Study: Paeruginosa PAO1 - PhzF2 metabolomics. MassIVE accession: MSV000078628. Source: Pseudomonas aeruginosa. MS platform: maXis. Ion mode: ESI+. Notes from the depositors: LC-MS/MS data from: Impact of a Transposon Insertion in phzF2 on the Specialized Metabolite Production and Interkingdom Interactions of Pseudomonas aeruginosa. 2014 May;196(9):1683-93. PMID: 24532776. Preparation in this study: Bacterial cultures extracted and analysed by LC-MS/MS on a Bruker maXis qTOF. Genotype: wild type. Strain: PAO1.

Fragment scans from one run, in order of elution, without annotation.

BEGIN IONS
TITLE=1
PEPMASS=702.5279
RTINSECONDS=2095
111.119 15
226.951 57
265.252 14
279.269 19
294.935 23
339.291 100
340.293 34
355.066 18
364.260 16
563.530 13
END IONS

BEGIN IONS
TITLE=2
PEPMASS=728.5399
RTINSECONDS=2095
164.007 20
184.072 14
307.298 12
337.275 100
338.279 28
339.291 51
340.299 24
390.277 14
392.289 19
467.375 12
END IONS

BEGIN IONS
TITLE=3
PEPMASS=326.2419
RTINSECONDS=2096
159.068 41
160.076 25
172.076 100
173.083 27
184.076 13
185.082 9
186.093 8
198.093 16
200.107 13
324.235 20
END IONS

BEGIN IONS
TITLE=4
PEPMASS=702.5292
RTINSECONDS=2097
158.964 17
226.952 42
265.256 16
279.269 12
339.292 100
340.292 14
364.261 37
439.343 20
440.348 17
563.537 14
END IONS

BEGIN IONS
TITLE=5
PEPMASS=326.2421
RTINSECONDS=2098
159.069 54
160.076 9
171.064 8
172.077 100
173.081 28
184.076 12
185.094 11
198.093 10
228.138 8
254.153 8
END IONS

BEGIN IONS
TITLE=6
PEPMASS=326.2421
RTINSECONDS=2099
134.064 10
159.068 68
160.069 23
172.076 100
173.079 18
184.077 15
186.092 27
198.089 23
215.121 13
324.231 15
END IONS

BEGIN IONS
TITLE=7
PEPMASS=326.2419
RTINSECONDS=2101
101.046 11
103.073 12
123.117 11
159.067 67
172.075 100
173.080 13
199.100 10
256.177 20
268.716 13
324.235 14
END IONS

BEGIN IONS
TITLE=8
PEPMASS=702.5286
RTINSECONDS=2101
158.964 26
226.951 64
279.269 28
294.938 16
339.290 100
340.296 16
362.931 19
364.258 25
365.266 18
439.340 30
END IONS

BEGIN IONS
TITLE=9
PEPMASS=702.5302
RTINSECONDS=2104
155.009 15
158.965 24
184.072 11
226.952 46
279.269 14
294.940 12
339.290 100
340.294 30
364.259 35
517.389 11
END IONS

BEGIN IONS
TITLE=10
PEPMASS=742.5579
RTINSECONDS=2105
146.983 6
184.074 100
185.074 6
200.951 7
226.951 9
286.991 13
538.514 5
603.528 5
605.552 4
683.496 15
END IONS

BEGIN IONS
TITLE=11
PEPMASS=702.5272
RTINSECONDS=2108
158.964 19
226.951 46
279.267 18
294.939 23
339.289 100
340.294 24
364.258 26
439.337 30
440.357 12
563.536 11
END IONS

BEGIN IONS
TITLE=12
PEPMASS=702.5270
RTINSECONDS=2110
107.084 16
158.964 15
226.953 47
265.254 15
339.290 100
340.291 17
362.924 14
364.257 18
439.338 21
440.336 19
END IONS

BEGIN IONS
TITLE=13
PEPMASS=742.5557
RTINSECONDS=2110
146.983 8
184.073 100
185.084 5
286.992 6
337.275 4
430.905 4
560.512 5
603.548 6
683.497 9
684.499 11
END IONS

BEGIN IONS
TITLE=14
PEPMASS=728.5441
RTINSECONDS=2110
164.011 17
184.075 14
207.996 14
307.301 24
337.273 100
338.276 24
339.289 43
340.295 14
390.280 14
392.298 18
END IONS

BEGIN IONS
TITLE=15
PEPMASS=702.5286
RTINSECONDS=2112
158.965 28
226.952 87
294.942 36
313.277 20
339.289 100
340.294 27
341.293 25
364.260 18
439.339 20
564.549 17
END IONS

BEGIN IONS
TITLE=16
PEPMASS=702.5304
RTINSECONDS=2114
155.010 17
158.966 28
226.951 90
265.254 24
294.935 21
339.289 100
340.294 49
362.925 32
364.261 36
439.340 37
END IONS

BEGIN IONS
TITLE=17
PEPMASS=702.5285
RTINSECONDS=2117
226.952 46
279.271 12
339.289 100
340.289 20
362.928 10
364.264 16
439.343 23
440.337 13
561.527 9
563.539 12
END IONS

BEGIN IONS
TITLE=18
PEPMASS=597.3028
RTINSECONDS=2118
139.095 8
179.030 6
232.036 6
260.886 6
282.277 6
285.151 7
355.280 6
396.131 7
454.199 7
597.311 100
END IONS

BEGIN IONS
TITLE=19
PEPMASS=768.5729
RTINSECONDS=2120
146.984 10
158.965 14
184.073 100
226.952 82
294.941 44
362.926 11
430.912 13
629.552 11
709.514 17
768.580 12
END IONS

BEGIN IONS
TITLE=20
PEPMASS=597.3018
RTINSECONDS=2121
138.982 54
155.006 65
158.960 54
226.948 84
255.951 51
335.228 57
341.298 51
396.345 51
595.337 100
595.436 51
END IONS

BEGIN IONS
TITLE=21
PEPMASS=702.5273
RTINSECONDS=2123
158.962 22
226.952 96
279.266 14
294.942 18
339.288 100
340.294 32
362.927 19
364.263 24
439.341 13
563.540 15
END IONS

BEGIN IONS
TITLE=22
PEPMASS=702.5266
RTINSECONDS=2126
158.964 35
184.074 9
226.952 40
294.936 28
339.291 100
340.296 24
364.261 17
439.344 20
440.342 12
562.522 9
END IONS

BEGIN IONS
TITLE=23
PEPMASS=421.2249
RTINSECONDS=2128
141.088 24
146.983 92
203.046 36
221.055 100
222.060 13
241.179 8
277.128 10
321.143 95
322.149 13
419.243 9
END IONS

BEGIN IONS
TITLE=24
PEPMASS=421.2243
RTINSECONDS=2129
120.965 5
141.091 10
146.982 100
147.982 4
203.043 15
221.055 46
222.055 9
321.143 71
322.150 14
323.147 6
END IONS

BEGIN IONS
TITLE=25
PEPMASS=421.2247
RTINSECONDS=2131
141.089 6
146.982 100
147.989 5
184.072 5
203.044 26
221.055 54
222.058 8
223.062 4
321.144 68
322.146 11
END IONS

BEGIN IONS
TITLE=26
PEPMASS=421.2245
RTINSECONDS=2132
120.966 6
141.090 4
146.982 100
164.995 6
203.045 13
221.054 42
222.060 6
321.144 66
322.148 12
421.230 36
END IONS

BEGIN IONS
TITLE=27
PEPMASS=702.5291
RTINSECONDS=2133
184.073 11
226.952 46
279.271 18
339.291 100
340.291 19
362.925 24
364.260 14
421.233 11
561.522 11
563.543 11
END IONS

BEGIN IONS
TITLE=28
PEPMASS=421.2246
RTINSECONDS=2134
141.089 4
146.983 100
147.986 6
149.026 3
203.045 18
221.055 66
222.060 4
247.071 4
321.143 92
322.146 12
END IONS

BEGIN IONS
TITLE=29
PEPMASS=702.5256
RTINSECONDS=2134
226.952 35
294.939 35
339.288 100
362.926 50
364.260 52
430.912 35
439.341 14
462.301 17
498.903 16
561.519 27
END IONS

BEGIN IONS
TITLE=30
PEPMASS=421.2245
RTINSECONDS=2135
141.088 8
146.982 100
147.989 5
164.994 4
203.044 28
221.056 74
222.055 6
321.145 93
322.148 14
377.203 4
END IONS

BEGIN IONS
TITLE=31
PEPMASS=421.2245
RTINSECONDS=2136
120.966 11
141.089 15
146.982 100
147.988 5
164.993 4
203.045 33
221.056 93
241.179 4
321.145 100
322.145 13
END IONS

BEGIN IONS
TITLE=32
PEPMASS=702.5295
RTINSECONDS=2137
158.963 9
184.077 8
226.952 54
279.271 14
294.938 15
339.290 100
340.293 21
362.929 18
364.263 18
561.515 11
END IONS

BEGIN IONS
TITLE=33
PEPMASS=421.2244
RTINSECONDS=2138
109.100 3
141.087 9
146.982 100
203.045 19
203.078 3
221.055 46
233.194 3
321.144 83
322.147 18
323.152 3
END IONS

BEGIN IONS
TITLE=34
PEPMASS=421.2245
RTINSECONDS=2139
120.968 12
141.091 11
146.982 100
184.074 6
203.045 23
221.057 75
222.080 6
321.144 54
322.150 11
353.129 6
END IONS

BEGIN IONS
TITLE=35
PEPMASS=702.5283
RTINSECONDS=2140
127.152 13
226.951 65
227.199 20
279.270 23
339.290 100
340.295 15
362.931 18
364.259 22
439.342 21
440.346 14
END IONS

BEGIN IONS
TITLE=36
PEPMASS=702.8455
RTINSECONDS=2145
158.965 16
184.071 20
226.952 61
233.114 11
294.940 19
339.289 100
340.292 17
364.260 14
561.527 20
563.548 12
END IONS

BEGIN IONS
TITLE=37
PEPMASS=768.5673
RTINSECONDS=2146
158.964 13
184.075 52
226.952 100
294.942 22
362.926 24
430.915 32
495.358 10
709.519 10
710.527 14
766.545 12
END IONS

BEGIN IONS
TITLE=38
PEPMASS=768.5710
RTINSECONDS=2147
120.966 20
158.965 18
164.007 13
184.073 100
226.951 49
294.942 16
362.929 43
430.908 18
709.505 34
710.518 16
END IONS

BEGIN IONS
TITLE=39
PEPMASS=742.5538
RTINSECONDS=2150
120.966 4
146.981 10
184.074 100
185.078 5
200.951 4
204.080 5
226.953 5
603.526 6
683.499 11
684.492 6
END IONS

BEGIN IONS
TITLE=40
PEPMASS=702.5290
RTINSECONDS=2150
158.966 10
226.952 82
227.201 17
294.939 32
339.289 100
340.294 35
362.923 17
364.256 17
438.295 10
439.342 14
END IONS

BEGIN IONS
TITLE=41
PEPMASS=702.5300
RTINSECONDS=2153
121.101 16
158.965 17
226.952 69
265.250 16
279.266 15
294.939 19
313.275 18
339.290 100
340.288 17
362.930 28
END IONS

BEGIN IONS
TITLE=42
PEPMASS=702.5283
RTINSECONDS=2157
111.118 21
158.966 20
226.952 95
266.283 16
279.267 13
280.281 12
294.939 19
339.292 100
340.294 27
364.261 21
END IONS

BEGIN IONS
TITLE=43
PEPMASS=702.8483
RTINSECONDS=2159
158.966 13
184.078 12
226.953 89
227.957 16
279.268 19
294.936 17
339.290 100
340.297 22
362.929 13
364.261 23
END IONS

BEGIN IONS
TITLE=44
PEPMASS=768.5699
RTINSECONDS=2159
138.048 9
146.984 18
158.964 17
164.007 11
184.073 100
226.953 99
294.943 19
362.926 30
430.920 21
709.516 10
END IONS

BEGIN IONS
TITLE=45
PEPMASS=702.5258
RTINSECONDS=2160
158.965 17
184.072 21
226.951 96
279.266 15
294.941 20
339.291 100
340.291 22
362.927 17
364.259 21
439.341 19
END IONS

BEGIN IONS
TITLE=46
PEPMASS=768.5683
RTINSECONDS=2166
158.962 27
184.074 100
204.094 14
226.952 84
294.935 22
362.927 25
430.913 20
563.544 18
709.510 26
768.574 26
END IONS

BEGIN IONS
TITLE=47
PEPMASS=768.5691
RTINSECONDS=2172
184.073 88
226.951 100
291.228 10
294.938 23
362.928 29
430.911 19
498.906 17
629.548 9
709.509 33
710.507 14
END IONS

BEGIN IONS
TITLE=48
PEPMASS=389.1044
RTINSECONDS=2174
149.045 21
167.055 28
207.032 37
223.064 49
225.043 100
226.044 26
227.042 15
281.051 15
282.052 15
299.063 34
END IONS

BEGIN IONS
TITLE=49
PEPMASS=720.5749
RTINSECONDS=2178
104.105 2
124.999 2
135.005 2
184.074 100
185.076 11
226.951 2
283.026 3
525.228 10
526.237 2
577.522 2
END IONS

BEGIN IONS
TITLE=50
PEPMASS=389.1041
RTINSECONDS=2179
149.044 13
167.053 13
207.033 31
208.034 13
223.064 50
224.065 12
225.044 100
226.044 17
281.052 11
299.065 27
END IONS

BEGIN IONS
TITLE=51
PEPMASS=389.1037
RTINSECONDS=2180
149.024 26
207.032 29
223.065 48
224.065 20
225.045 100
226.045 21
281.052 38
283.031 14
299.063 66
301.066 15
END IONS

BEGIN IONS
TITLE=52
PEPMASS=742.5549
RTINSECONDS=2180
184.073 100
185.078 7
226.952 5
227.190 3
233.015 3
299.077 3
427.277 3
605.546 4
683.501 13
684.492 4
END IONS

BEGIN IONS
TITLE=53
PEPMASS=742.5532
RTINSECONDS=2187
146.981 5
164.008 7
184.074 100
185.079 7
200.954 5
537.521 6
559.511 5
605.536 4
683.501 12
684.502 11
END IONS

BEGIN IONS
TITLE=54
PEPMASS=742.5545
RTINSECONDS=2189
146.980 6
164.009 5
184.074 100
200.951 7
270.976 6
286.987 6
537.527 8
683.502 11
684.502 6
742.563 9
END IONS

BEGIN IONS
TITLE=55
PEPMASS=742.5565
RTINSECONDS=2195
125.030 4
184.073 100
185.076 8
200.951 8
423.229 4
425.318 4
537.513 5
603.547 4
683.501 8
684.502 8
END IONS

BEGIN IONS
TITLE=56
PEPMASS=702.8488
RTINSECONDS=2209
158.965 29
184.072 12
226.952 100
227.954 13
279.269 14
339.289 77
340.290 17
362.925 11
364.261 16
430.918 11
END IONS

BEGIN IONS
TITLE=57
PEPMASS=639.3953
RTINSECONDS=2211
137.008 43
167.145 49
211.003 53
255.233 74
265.273 43
270.162 55
294.937 47
391.305 100
526.215 45
637.383 51
END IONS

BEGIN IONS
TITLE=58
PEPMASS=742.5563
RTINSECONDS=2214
146.983 7
164.008 6
184.074 100
286.992 5
336.930 6
430.922 4
537.521 7
603.534 4
683.507 12
684.503 4
END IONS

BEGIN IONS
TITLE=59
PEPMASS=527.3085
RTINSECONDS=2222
105.002 12
145.971 13
147.992 14
183.051 12
211.131 76
357.187 100
359.198 18
381.261 94
382.268 41
525.284 17
END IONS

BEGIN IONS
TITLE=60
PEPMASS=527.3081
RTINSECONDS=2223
169.046 23
184.888 9
187.056 18
211.131 100
212.132 17
357.190 92
358.194 21
359.190 14
381.260 72
382.269 26
END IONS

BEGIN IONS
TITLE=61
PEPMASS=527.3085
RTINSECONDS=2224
169.047 8
187.055 4
188.060 4
211.130 89
212.135 10
357.190 100
358.195 16
381.261 74
382.267 26
383.271 6
END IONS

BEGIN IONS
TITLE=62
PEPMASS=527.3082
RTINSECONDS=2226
169.046 18
187.060 11
211.131 99
212.135 11
357.189 94
358.193 16
381.262 100
382.264 21
383.267 5
525.290 4
END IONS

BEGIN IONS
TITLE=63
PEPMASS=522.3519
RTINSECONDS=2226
134.089 6
135.117 24
153.128 100
154.132 8
171.139 69
172.145 10
173.149 6
211.132 14
357.192 7
381.259 9
END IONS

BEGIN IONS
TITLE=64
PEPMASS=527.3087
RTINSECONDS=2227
169.047 11
187.059 12
188.062 3
211.131 75
212.135 10
357.190 96
358.192 19
381.261 100
382.264 35
383.270 5
END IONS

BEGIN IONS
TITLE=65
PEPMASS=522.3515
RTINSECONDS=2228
110.103 8
111.121 8
129.055 10
135.117 54
147.065 9
153.127 98
154.132 25
171.139 100
172.144 17
189.151 10
END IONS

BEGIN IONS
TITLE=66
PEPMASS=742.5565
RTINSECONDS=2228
104.106 3
184.074 100
185.075 5
226.951 6
286.995 4
401.934 4
537.520 4
603.535 6
683.501 18
684.512 8
END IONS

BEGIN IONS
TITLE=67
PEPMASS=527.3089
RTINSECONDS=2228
169.048 11
187.058 12
211.131 77
212.133 10
229.142 4
357.189 98
358.193 14
359.195 3
381.262 100
382.265 28
END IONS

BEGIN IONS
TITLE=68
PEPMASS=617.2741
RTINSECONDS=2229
213.006 8
379.171 100
380.174 28
385.238 8
397.178 8
419.181 8
467.240 16
549.301 66
550.306 18
551.302 8
END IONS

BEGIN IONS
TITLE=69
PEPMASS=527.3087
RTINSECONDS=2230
169.047 15
187.058 11
211.131 69
212.133 11
357.189 87
358.194 14
359.197 3
381.262 100
382.265 19
383.266 3
END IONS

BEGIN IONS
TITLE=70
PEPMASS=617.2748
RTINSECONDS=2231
96.043 6
180.993 5
298.118 5
379.169 100
380.170 17
381.176 15
467.231 8
549.302 59
550.302 29
551.310 8
END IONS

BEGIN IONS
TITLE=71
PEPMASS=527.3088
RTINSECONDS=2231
169.047 13
187.058 8
211.131 88
212.134 9
229.142 3
357.189 89
358.192 14
381.262 100
382.265 23
383.268 4
END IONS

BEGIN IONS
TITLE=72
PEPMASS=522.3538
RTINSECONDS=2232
97.068 9
111.043 5
135.117 18
136.123 11
153.128 100
154.133 18
171.138 64
172.143 7
189.153 5
381.260 9
END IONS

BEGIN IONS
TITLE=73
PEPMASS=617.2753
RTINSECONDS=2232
138.093 6
185.150 4
327.262 5
379.172 100
380.176 17
381.180 8
405.298 4
549.301 52
550.303 12
551.308 7
END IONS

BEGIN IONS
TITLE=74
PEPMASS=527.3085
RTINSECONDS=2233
169.047 15
187.058 8
211.132 85
212.134 11
357.189 99
358.193 16
363.246 2
381.261 100
382.264 19
383.270 2
END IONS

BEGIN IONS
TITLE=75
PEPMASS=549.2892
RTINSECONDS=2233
104.993 1
133.085 3
149.020 3
215.100 1
233.111 6
275.121 2
345.244 2
379.171 100
380.175 15
381.176 3
END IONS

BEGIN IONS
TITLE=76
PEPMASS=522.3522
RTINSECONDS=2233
97.066 7
135.119 21
147.072 8
153.127 100
154.131 20
171.138 57
189.152 14
211.133 7
357.180 8
381.261 11
END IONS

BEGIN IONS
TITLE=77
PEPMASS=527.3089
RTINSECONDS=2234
169.047 12
187.058 11
211.131 73
212.135 5
357.188 80
358.192 11
359.194 3
363.245 3
381.262 100
382.264 24
END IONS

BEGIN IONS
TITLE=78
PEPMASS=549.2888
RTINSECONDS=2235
133.085 4
209.046 4
215.102 3
233.112 7
346.243 3
379.170 100
380.172 30
381.189 3
481.258 6
547.337 3
END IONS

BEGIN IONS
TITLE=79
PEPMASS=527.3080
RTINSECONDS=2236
169.047 16
187.056 13
211.130 73
212.131 14
213.136 7
357.189 85
358.192 25
381.262 100
382.266 25
525.290 9
END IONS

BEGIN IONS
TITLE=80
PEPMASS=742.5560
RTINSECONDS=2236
146.983 16
164.006 7
184.074 100
185.073 10
200.954 5
336.926 5
537.526 11
560.510 5
683.501 9
684.493 12
END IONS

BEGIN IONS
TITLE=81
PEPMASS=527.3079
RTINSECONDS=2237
169.047 17
187.057 13
211.130 79
212.133 16
329.160 12
357.188 92
358.195 17
381.261 100
382.269 12
525.290 11
END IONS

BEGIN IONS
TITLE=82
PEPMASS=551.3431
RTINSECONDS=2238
149.019 15
226.951 9
239.135 9
239.230 9
313.177 17
322.146 14
345.235 9
379.171 100
380.175 29
381.171 9
END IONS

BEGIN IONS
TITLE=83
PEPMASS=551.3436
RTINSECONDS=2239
214.125 15
281.182 13
313.181 43
314.189 14
321.149 21
351.148 18
355.072 13
379.168 100
380.175 17
549.346 18
END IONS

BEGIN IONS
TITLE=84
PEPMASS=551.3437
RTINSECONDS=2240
281.993 41
313.183 100
345.260 38
351.145 56
355.287 34
379.171 92
380.168 42
465.266 34
479.236 33
531.281 36
END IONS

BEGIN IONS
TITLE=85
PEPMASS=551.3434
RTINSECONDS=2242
149.060 53
173.078 44
223.062 84
271.108 63
314.190 84
341.316 44
351.133 74
379.173 100
481.265 58
549.298 51
END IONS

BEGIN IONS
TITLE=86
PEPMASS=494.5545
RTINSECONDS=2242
158.963 100
225.122 53
226.957 50
288.133 56
447.090 53
END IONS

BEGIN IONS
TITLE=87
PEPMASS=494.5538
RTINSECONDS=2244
121.012 59
158.962 86
171.015 62
212.099 54
215.066 51
221.134 54
226.954 100
239.113 51
336.809 54
487.973 59
END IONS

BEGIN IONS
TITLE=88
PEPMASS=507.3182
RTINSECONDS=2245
155.010 77
177.098 85
200.104 81
236.100 100
287.169 88
336.073 81
369.266 69
469.327 77
470.337 96
504.337 62
END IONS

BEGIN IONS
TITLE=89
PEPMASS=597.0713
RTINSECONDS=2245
158.965 55
187.147 53
191.178 47
210.114 47
226.949 71
255.239 53
294.940 55
362.937 45
468.304 45
595.388 100
END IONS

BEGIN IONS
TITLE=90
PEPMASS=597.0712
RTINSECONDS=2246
109.094 24
158.959 23
226.959 24
271.104 30
325.057 26
341.320 27
362.922 24
404.169 29
577.104 23
595.384 100
END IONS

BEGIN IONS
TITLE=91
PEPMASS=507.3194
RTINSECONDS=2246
153.130 100
158.964 87
175.069 65
193.135 74
269.042 71
351.187 61
421.211 61
438.240 48
440.902 61
END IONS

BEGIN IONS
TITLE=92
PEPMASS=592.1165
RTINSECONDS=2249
117.040 9
127.149 9
133.089 10
158.965 11
343.082 10
419.112 9
525.285 11
575.107 100
576.107 35
577.103 13
END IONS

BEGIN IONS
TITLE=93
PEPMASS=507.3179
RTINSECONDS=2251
90.979 65
110.034 69
235.093 69
319.251 72
323.153 69
339.160 65
381.215 65
437.238 100
504.345 52
505.343 65
END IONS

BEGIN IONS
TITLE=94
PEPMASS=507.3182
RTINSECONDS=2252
133.958 77
140.081 73
153.125 73
195.003 81
299.008 81
313.282 92
345.174 77
367.268 77
403.207 92
445.268 100
END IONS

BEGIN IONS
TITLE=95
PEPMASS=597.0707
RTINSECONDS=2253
109.104 36
122.089 37
158.963 30
177.098 45
226.951 52
355.306 41
362.925 39
417.018 36
578.115 32
595.384 100
END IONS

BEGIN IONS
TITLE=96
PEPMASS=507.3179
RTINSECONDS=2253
135.014 58
149.043 67
158.098 56
158.965 97
186.087 100
241.184 56
371.238 61
437.221 97
438.238 86
449.309 58
END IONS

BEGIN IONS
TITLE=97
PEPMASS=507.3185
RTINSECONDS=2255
123.081 48
153.007 52
165.002 57
265.169 52
307.010 52
322.238 48
337.161 57
437.240 100
490.180 50
501.840 52
END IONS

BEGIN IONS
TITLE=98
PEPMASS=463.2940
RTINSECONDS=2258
111.038 34
123.048 39
134.089 43
156.076 46
167.054 34
218.915 36
226.950 46
337.163 100
343.226 39
407.262 41
END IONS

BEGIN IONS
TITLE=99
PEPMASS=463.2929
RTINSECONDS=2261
155.109 78
158.962 70
199.096 81
224.067 78
225.043 89
226.955 100
254.236 89
323.135 74
377.210 81
443.784 85
END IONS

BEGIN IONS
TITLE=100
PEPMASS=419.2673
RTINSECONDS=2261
105.037 29
146.982 72
149.022 30
203.041 72
221.060 50
271.160 32
293.137 46
321.144 100
333.166 29
349.178 28
END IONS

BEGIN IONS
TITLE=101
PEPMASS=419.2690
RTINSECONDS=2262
117.038 40
127.040 42
146.982 90
221.052 64
293.143 100
294.135 42
321.150 60
322.146 44
323.131 54
334.176 40
END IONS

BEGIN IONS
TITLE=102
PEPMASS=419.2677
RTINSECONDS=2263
139.076 34
146.982 54
184.077 44
221.054 76
262.256 37
293.137 46
321.147 100
333.167 60
351.214 34
381.250 34
END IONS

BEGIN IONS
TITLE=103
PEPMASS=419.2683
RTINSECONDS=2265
127.033 66
146.982 100
163.079 34
199.095 37
203.044 71
221.056 92
240.224 39
294.141 63
321.142 94
323.142 34
END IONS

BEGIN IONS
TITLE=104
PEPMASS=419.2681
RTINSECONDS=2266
113.058 80
127.042 47
143.091 49
146.983 100
177.088 51
221.055 98
293.135 92
321.146 69
345.114 45
349.180 71
END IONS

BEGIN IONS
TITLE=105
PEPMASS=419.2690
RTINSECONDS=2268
142.062 70
146.981 57
149.024 55
150.021 45
155.067 45
217.091 61
217.118 52
321.146 100
417.262 52
417.428 45
END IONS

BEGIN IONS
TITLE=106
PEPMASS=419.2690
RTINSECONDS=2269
142.060 34
146.981 100
221.053 52
247.074 33
247.215 37
264.266 37
293.139 98
298.286 37
321.143 72
334.172 33
END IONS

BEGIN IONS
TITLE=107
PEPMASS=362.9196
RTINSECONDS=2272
90.975 14
129.074 8
133.092 8
142.056 10
158.965 100
226.952 19
235.148 9
240.265 8
361.164 8
361.203 9
END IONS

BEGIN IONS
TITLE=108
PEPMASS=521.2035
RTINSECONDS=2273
105.033 23
115.076 7
141.116 8
177.091 100
178.094 16
202.121 7
285.016 9
345.129 9
399.175 18
519.408 9
END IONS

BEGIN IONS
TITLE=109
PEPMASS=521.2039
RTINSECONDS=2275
105.036 7
123.043 6
133.037 4
177.091 100
178.096 11
179.098 6
345.138 5
377.198 10
399.180 15
400.184 4
END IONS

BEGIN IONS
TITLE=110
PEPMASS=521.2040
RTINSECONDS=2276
105.035 7
106.037 3
123.044 3
177.092 100
178.095 13
179.100 3
345.133 4
377.199 5
399.177 13
400.181 5
END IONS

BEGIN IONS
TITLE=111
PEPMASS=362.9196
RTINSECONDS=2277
119.088 7
156.990 8
158.965 100
159.976 8
163.076 18
226.951 14
243.094 13
268.289 8
360.378 8
361.279 8
END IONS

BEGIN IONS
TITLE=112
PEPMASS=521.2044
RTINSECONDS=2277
105.034 14
123.043 3
177.092 100
178.094 17
183.102 2
223.097 2
345.130 7
377.196 5
399.178 20
400.183 5
END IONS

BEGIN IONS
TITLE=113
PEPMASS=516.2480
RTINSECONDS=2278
105.034 15
111.047 2
123.046 6
174.944 2
177.091 100
178.095 15
179.098 4
217.012 2
311.300 2
377.200 10
END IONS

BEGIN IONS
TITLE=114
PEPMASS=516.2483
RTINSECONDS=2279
105.033 20
111.042 4
123.044 11
124.053 3
174.946 3
177.092 100
178.094 18
221.115 3
261.066 3
377.196 14
END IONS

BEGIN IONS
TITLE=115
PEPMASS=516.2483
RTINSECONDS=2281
105.034 12
106.048 3
123.044 8
174.935 3
177.091 100
178.096 10
225.122 3
321.236 3
359.155 3
377.192 5
END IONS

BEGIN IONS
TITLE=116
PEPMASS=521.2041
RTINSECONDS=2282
105.032 11
123.044 3
177.092 100
178.096 16
205.083 5
345.133 6
346.131 3
377.200 3
399.181 17
400.179 7
END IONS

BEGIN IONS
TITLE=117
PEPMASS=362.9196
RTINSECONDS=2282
90.977 17
124.085 9
158.963 100
176.971 15
203.103 8
226.950 26
247.159 9
291.267 9
303.141 10
327.281 9
END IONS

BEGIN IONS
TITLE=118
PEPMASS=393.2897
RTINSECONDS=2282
139.113 23
149.024 100
275.166 23
391.172 21
END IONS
